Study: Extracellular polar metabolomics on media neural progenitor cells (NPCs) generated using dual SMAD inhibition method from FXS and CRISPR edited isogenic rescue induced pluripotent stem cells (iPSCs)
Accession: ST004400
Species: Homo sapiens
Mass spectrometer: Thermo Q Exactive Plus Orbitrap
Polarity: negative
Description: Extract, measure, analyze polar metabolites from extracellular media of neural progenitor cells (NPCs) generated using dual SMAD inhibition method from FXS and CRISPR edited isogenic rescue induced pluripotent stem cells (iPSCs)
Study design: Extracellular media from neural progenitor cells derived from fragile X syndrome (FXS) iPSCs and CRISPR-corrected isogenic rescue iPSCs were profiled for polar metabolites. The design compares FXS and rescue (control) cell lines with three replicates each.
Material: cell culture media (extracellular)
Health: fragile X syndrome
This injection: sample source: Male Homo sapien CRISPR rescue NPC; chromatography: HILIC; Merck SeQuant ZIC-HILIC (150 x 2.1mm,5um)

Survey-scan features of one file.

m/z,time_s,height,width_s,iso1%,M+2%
94.003,99,2.3e5,9,-,-
152.045,99,2.1e5,32,-,-
132.019,99,1.9e5,42,-,-
115.014,99,1.7e5,4,-,-
110.043,99,1.7e5,29,-,-
98.035,99,1.5e5,17,-,-
97.003,99,1.4e5,16,-,-
100.998,99,1.3e5,12,-,-
79.029,99,1.2e5,7,-,-
100.003,99,1.1e5,65,-,-
84.019,99,1.1e5,6,-,-
123.066,99,9.8e4,9,-,-
123.030,99,9.2e4,9,-,-
217.073,99,8.5e4,30,-,-
149.082,99,8.5e4,14,-,-
189.041,99,8.1e4,23,-,-
135.038,99,8.0e4,19,-,-
122.054,99,8.0e4,69,-,-
139.061,99,7.3e4,9,-,-
160.070,99,6.9e4,20,-,-
125.071,99,6.9e4,12,-,-
73.016,99,6.7e4,22,-,-
180.041,99,6.1e4,13,-,-
151.070,99,6.0e4,10,-,-
164.065,99,5.9e4,13,-,-
189.089,99,5.5e4,19,-,-
135.066,100,2.6e5,32,-,-
137.046,100,1.1e5,23,-,-
108.032,100,1.0e5,55,-,-
95.060,100,7.9e4,20,-,-
139.014,100,7.4e4,30,-,-
192.077,100,7.4e4,19,-,-
106.043,100,7.1e4,7,-,-
106.048,100,6.9e4,12,-,-
121.059,100,6.9e4,22,-,-
215.057,100,6.4e4,13,-,-
187.081,100,5.9e4,14,-,-
107.060,100,5.7e4,14,-,-
137.054,100,5.7e4,13,-,-
114.935,100,5.7e4,16,-,-
218.104,102,1.0e5,30,-,-
201.089,102,9.4e4,27,-,-
149.994,102,8.1e4,17,-,-
219.088,102,7.2e4,14,-,-
215.093,102,7.0e4,20,-,-
124.059,103,5.4e4,12,-,-
150.041,105,7.9e4,107,-,-
94.040,105,7.5e4,9,-,-
164.071,105,5.8e4,19,-,-
143.070,106,6.3e4,14,-,-
84.019,108,7.8e4,7,-,-
134.972,108,7.2e4,46,-,-
155.045,108,6.9e4,19,-,-
421.227,108,7.3e4,12,26,-
353.201,109,2.0e5,7,-,-
182.046,109,1.1e5,81,-,-
186.041,109,7.9e4,51,-,-
168.041,109,7.3e4,13,-,-
106.043,109,7.0e4,13,-,-
156.066,109,5.8e4,9,-,-
397.227,109,1.1e5,7,19,-
439.113,109,1.0e5,7,24,-
517.091,109,5.7e4,9,30,-
312.172,110,4.8e5,10,-,-
309.174,110,3.0e5,9,17,-
279.164,110,1.8e5,8,18,6
471.119,110,1.1e5,7,25,-
149.054,110,9.4e4,40,-,-
180.077,110,8.7e4,69,-,-
146.046,110,7.9e4,10,-,-
220.084,110,7.0e4,4,-,-
307.159,111,5.5e4,9,-,-
239.060,112,1.1e5,14,-,-
283.138,112,9.9e4,7,19,-
269.122,112,8.0e4,7,15,-
223.028,112,6.9e4,13,-,-
293.143,112,6.9e4,9,21,79
90.970,112,6.4e4,13,-,-
309.153,112,6.3e4,10,29,-
367.159,112,1.3e5,7,19,-
447.135,113,9.7e4,9,22,-
90.026,113,7.2e4,6,-,-
279.233,113,7.2e4,14,-,-
279.127,113,6.8e4,6,-,-
283.111,113,6.7e4,7,20,-
139.039,113,5.8e4,7,-,-
277.145,114,8.4e4,9,15,-
281.143,114,5.7e4,9,-,-
269.131,115,3.6e5,7,17,-
253.217,115,2.8e5,11,27,-
229.054,115,2.2e5,7,10,-
295.228,115,2.0e5,9,17,-
353.049,115,1.3e5,13,25,-
249.153,115,1.1e5,7,-,-
251.096,115,8.6e4,7,-,-
103.002,115,8.3e4,6,-,-
166.050,115,8.2e4,39,-,-
187.098,115,7.3e4,46,-,-
251.202,115,7.0e4,10,17,-
252.073,115,1.1e5,7,-,-
227.201,116,5.8e5,13,18,-
225.186,116,2.5e5,9,15,-
297.244,116,2.5e5,11,21,-
249.078,116,1.8e5,10,38,-
299.259,116,1.4e5,10,18,-
497.168,116,1.4e5,9,27,-
255.088,116,1.3e5,10,28,-
96.044,116,1.0e5,65,-,-
106.036,116,1.0e5,14,-,-
95.060,116,9.1e4,33,-,-
125.071,116,6.9e4,16,-,-
141.029,116,6.6e4,6,-,-
126.027,116,6.4e4,9,-,-
268.068,116,6.0e4,9,-,-
182.963,116,5.5e4,7,-,-
270.208,116,2.6e5,9,15,-
321.074,116,6.5e4,9,-,-
311.223,118,1.0e5,12,-,-
249.083,118,7.7e4,10,-,-
119.043,118,7.0e4,39,-,-
177.055,118,6.6e4,9,-,-
148.070,118,6.3e4,9,-,-
138.055,118,6.1e4,17,-,-
84.044,118,6.1e4,7,-,-
153.066,118,6.0e4,16,-,-
150.055,118,5.4e4,10,-,-
269.212,118,1.3e5,15,-,-
241.072,119,5.8e5,10,29,-
271.228,119,2.5e5,10,17,-
286.912,119,2.0e5,19,-,-
169.833,119,1.4e5,13,-,-
197.154,119,1.0e5,9,-,-
167.836,119,1.0e5,16,-,-
213.186,119,9.3e4,14,-,-
118.903,119,6.9e4,16,-,-
148.039,119,6.8e4,19,-,-
269.140,119,3.9e5,7,18,-
210.931,121,1.8e5,19,-,-
234.064,121,1.6e5,10,34,-
185.154,121,1.1e5,16,-,-
132.867,121,1.1e5,17,-,-
92.032,121,1.1e5,20,-,-
315.254,121,7.1e4,12,23,-
367.065,121,4.3e5,9,23,4
313.239,121,1.1e5,12,21,-
247.072,121,9.8e4,10,19,-
243.196,121,7.0e4,12,-,-
211.133,122,1.6e5,12,-,-
103.002,122,1.0e5,12,-,-
90.026,122,9.6e4,73,-,-
154.983,122,8.6e4,14,-,-
253.145,123,1.5e5,10,-,-
288.909,123,9.7e4,14,-,-
146.046,123,9.6e4,6,-,-
114.935,123,9.3e4,10,-,-
209.154,123,8.2e4,12,-,-
215.093,123,8.0e4,14,-,-
465.308,123,6.5e4,10,25,-
174.041,123,6.1e4,7,-,-
215.057,123,5.7e4,6,-,-
158.046,125,3.7e5,52,-,-
147.030,125,2.0e5,23,-,-
176.082,125,1.4e5,48,-,-
141.029,125,7.7e4,10,-,-
227.056,125,7.7e4,9,-,-
149.082,125,7.5e4,9,-,-
197.058,125,6.9e4,6,-,-
236.078,125,6.6e4,9,-,-
187.081,125,6.4e4,12,-,-
171.077,125,6.4e4,9,-,-
207.088,125,6.2e4,6,-,-
190.062,125,6.0e4,7,-,-
249.032,125,1.6e5,9,26,-
329.191,126,2.1e5,8,17,-
211.073,126,1.6e5,23,-,-
79.956,126,1.4e5,25,-,-
197.082,126,9.7e4,25,-,-
192.077,126,8.5e4,20,-,-
217.073,126,8.0e4,9,-,-
116.906,126,7.6e4,16,-,-
121.059,126,6.9e4,22,-,-
140.071,126,6.8e4,27,-,-
221.082,128,2.9e5,7,17,-
146.054,128,2.3e5,58,-,-
203.057,128,1.3e5,53,-,-
119.043,128,1.1e5,9,-,-
172.051,128,1.1e5,30,-,-
137.071,128,1.0e5,87,-,-
158.054,128,9.6e4,38,-,-
160.070,128,8.9e4,6,-,-
106.048,128,8.8e4,9,-,-
220.101,128,8.4e4,15,-,-
123.066,128,8.3e4,9,-,-
215.068,128,7.3e4,6,-,-
149.054,128,6.8e4,6,-,-
165.040,129,1.7e5,42,-,-
218.979,129,1.0e5,9,-,-
282.021,129,8.2e4,7,-,-
113.060,129,8.1e4,10,-,-
155.107,131,1.2e5,7,-,-
